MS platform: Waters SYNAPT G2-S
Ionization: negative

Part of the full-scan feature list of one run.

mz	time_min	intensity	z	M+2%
747.5448	12.48	2.8e2	-	-
987.7071	12.48	2.5e2	-	-
977.8259	12.48	2.4e2	-	-
1007.7924	12.48	1.9e2	-	-
908.7034	12.51	5.7e2	-	-
1018.7711	12.51	3.9e2	-	-
764.6183	12.51	3.5e2	-	-
298.1563	12.51	3.2e2	-	-
277.2185	12.51	3.2e2	-	-
536.8785	12.51	2.6e2	-	-
982.7134	12.51	2.2e2	-	-
535.5468	12.51	1.9e2	-	-
195.0663	12.53	3.8e2	-	-
452.9230	12.53	3.7e2	-	-
957.7285	12.53	3.2e2	-	-
935.7241	12.53	3.1e2	-	-
591.6084	12.53	2.1e2	-	-
911.7468	12.58	4.4e2	-	-
955.6895	12.58	4.1e2	-	-
882.6855	12.58	4.1e2	-	-
155.0359	12.58	3.9e2	-	-
251.1042	12.58	3.5e2	-	-
510.7968	12.58	2.8e2	-	-
925.7487	12.61	6.6e2	-	-
885.7235	12.61	5.9e2	-	-
1017.7697	12.61	4.9e2	-	-
919.7153	12.61	3.6e2	-	-
693.5281	12.61	3.1e2	-	-
921.6785	12.61	3.0e2	-	-
295.1737	12.61	2.9e2	-	-
959.7689	12.61	2.7e2	-	-
1009.7369	12.61	1.8e2	-	-
968.7228	12.65	5.3e2	-	-
883.7004	12.65	4.7e2	-	-
332.9213	12.65	4.6e2	-	-
938.6815	12.65	4.2e2	-	-
865.5366	12.65	3.2e2	-	-
848.6392	12.65	2.3e2	-	-
893.7272	12.65	2.1e2	-	-
963.7608	12.65	2.0e2	-	-
800.4919	12.67	6.1e2	-	-
163.0632	12.67	4.7e2	-	-
805.6538	12.67	4.1e2	-	-
915.6988	12.67	3.7e2	-	-
290.8597	12.67	3.6e2	-	-
1016.7542	12.67	3.3e2	-	-
842.5467	12.67	3.0e2	-	-
937.7011	12.67	2.9e2	-	-
835.5971	12.67	2.9e2	-	-
966.7238	12.70	5.7e2	-	-
192.9288	12.70	5.6e2	-	-
934.7178	12.70	3.9e2	-	-
973.7083	12.70	3.0e2	-	-
754.5444	12.70	2.4e2	-	-
1033.7008	12.70	2.4e2	-	-
264.9353	12.73	6.2e2	-	-
992.7470	12.73	4.0e2	1	-
1018.7609	12.73	3.7e2	-	-
1003.7834	12.73	3.7e2	-	-
929.7324	12.73	3.3e2	-	-
102.9325	12.73	3.2e2	-	-
238.8365	12.73	2.9e2	-	-
989.7169	12.73	2.8e2	-	-
306.9191	12.73	2.5e2	-	-
473.2847	12.73	1.9e2	-	-
939.7000	12.76	5.8e2	-	-
926.7528	12.76	4.3e2	-	-
989.7988	12.76	4.0e2	-	-
331.1917	12.76	3.9e2	-	-
426.8339	12.76	3.5e2	-	-
905.6945	12.76	3.2e2	-	-
859.7018	12.76	2.7e2	-	-
647.5383	12.76	2.5e2	-	-
973.7281	12.76	2.4e2	-	-
663.4827	12.76	2.3e2	-	-
839.5944	12.76	2.1e2	-	-
967.7465	12.79	5.8e2	-	-
1015.7583	12.79	5.6e2	-	-
798.7186	12.79	3.5e2	-	-
267.1420	12.79	3.2e2	-	-
971.7563	12.79	3.1e2	-	-
823.5612	12.79	2.1e2	-	-
951.7846	12.82	4.9e2	-	-
311.1658	12.82	4.1e2	-	-
361.1677	12.82	3.5e2	-	-
808.6201	12.82	3.1e2	-	-
900.7159	12.82	3.0e2	-	-
827.6366	12.82	2.9e2	-	-
468.8906	12.82	2.3e2	-	-
907.6894	12.84	6.6e2	-	-
941.7344	12.84	4.3e2	-	-
963.7006	12.84	3.5e2	1	-
238.9308	12.84	2.7e2	-	-
283.0794	12.84	2.4e2	-	-
847.6273	12.84	2.0e2	-	-
924.7232	12.87	5.0e2	-	-
647.4887	12.87	4.8e2	-	-
903.7294	12.87	3.9e2	-	-
836.5814	12.87	3.6e2	-	-
995.7557	12.87	3.4e2	-	-
340.2017	12.87	3.3e2	-	-
974.7123	12.87	2.7e2	-	-
349.2028	12.87	2.6e2	-	-
975.7710	12.90	6.3e2	-	-
901.7101	12.90	5.7e2	-	-
942.7168	12.90	5.0e2	-	-
985.6101	12.90	5.0e2	-	-
957.7095	12.90	4.1e2	-	-
978.7412	12.90	3.4e2	-	-
1007.6174	12.90	3.1e2	-	-
962.6099	12.90	3.1e2	-	-
695.5460	12.90	3.0e2	-	-
309.1741	12.90	2.6e2	-	-
819.4950	12.90	2.4e2	-	-
905.6830	12.90	2.4e2	-	-
931.6998	12.93	5.3e2	-	-
817.5781	12.93	3.8e2	-	-
953.7739	12.93	3.8e2	1	-
933.7411	12.93	3.3e2	-	-
311.2235	12.93	3.2e2	-	-
979.6931	12.93	2.8e2	-	-
723.5793	12.93	2.2e2	-	-
225.0891	12.99	5.8e2	-	-
194.9732	12.99	4.2e2	-	-
101.9338	12.99	3.7e2	-	-
837.5826	12.99	3.3e2	-	-
325.2014	12.99	3.2e2	-	-
149.0467	12.99	2.7e2	-	-
134.0356	12.99	2.7e2	-	-
293.1970	12.99	2.1e2	-	-
835.5791	13.02	5.8e2	-	-
355.2866	13.02	3.9e2	-	-
184.0629	13.02	3.7e2	-	-
971.5981	13.06	5.3e2	-	-
116.0254	13.06	2.2e2	-	-
565.3037	13.09	5.4e2	-	-
646.5428	13.09	4.5e2	-	-
945.7494	13.09	3.2e2	-	-
799.5603	13.09	2.8e2	-	-
535.5482	13.09	2.2e2	-	-
909.7238	13.12	6.5e2	-	-
976.7681	13.12	5.8e2	-	-
250.1457	13.12	4.3e2	-	-
968.7467	13.12	4.1e2	-	-
293.2119	13.12	4.1e2	-	-
993.7330	13.12	4.0e2	-	-
817.5677	13.12	3.6e2	-	-
1001.7675	13.12	3.4e2	-	-
1018.7637	13.12	3.2e2	-	-
960.7522	13.12	3.0e2	-	-
242.1765	13.12	2.9e2	-	-
991.7517	13.15	5.6e2	-	-
114.9346	13.15	4.5e2	-	-
209.0814	13.15	4.0e2	-	-
323.1882	13.15	3.8e2	-	-
949.7588	13.15	3.3e2	-	-
373.2027	13.15	2.2e2	-	-
101.9335	13.17	3.9e2	-	-
441.2538	13.17	3.4e2	-	-
957.7421	13.17	2.9e2	-	-
928.7351	13.20	5.7e2	-	-
766.5388	13.20	5.7e2	-	-
761.6194	13.20	4.5e2	-	-
1043.7849	13.20	3.8e2	-	-
971.7181	13.20	3.0e2	-	-
194.9052	13.20	2.9e2	-	-
932.7081	13.20	2.9e2	-	-
742.5438	13.20	2.6e2	-	-
175.0624	13.20	2.3e2	-	-
934.7122	13.23	5.9e2	-	-
885.7185	13.23	5.7e2	-	-
817.5180	13.23	4.5e2	-	-
238.8355	13.23	4.2e2	-	-
192.9285	13.23	4.2e2	-	-
939.7071	13.23	3.8e2	-	-
718.5983	13.23	3.6e2	-	-
897.6782	13.23	2.7e2	-	-
361.1667	13.23	2.1e2	-	-
155.0377	13.23	1.9e2	-	-
293.1908	13.26	6.4e2	-	-
802.5591	13.26	6.1e2	-	-
899.7086	13.26	5.7e2	-	-
764.6071	13.26	5.5e2	-	-
926.7409	13.26	4.9e2	-	-
927.7440	13.26	4.7e2	-	-
837.5925	13.26	4.6e2	-	-
720.5748	13.26	4.0e2	-	-
968.7336	13.26	3.9e2	-	-
920.7279	13.26	2.9e2	-	-
1019.7828	13.26	2.7e2	-	-
813.6022	13.26	2.6e2	-	-
841.6064	13.26	2.0e2	-	-
944.7317	13.29	4.4e2	-	-
959.7422	13.29	3.7e2	-	-
761.5585	13.29	2.8e2	-	-
1009.7333	13.29	1.7e2	-	-
763.6072	13.32	6.6e2	-	-
979.7794	13.32	6.3e2	1	52
822.5306	13.32	4.6e2	-	-
929.7486	13.32	4.5e2	-	-
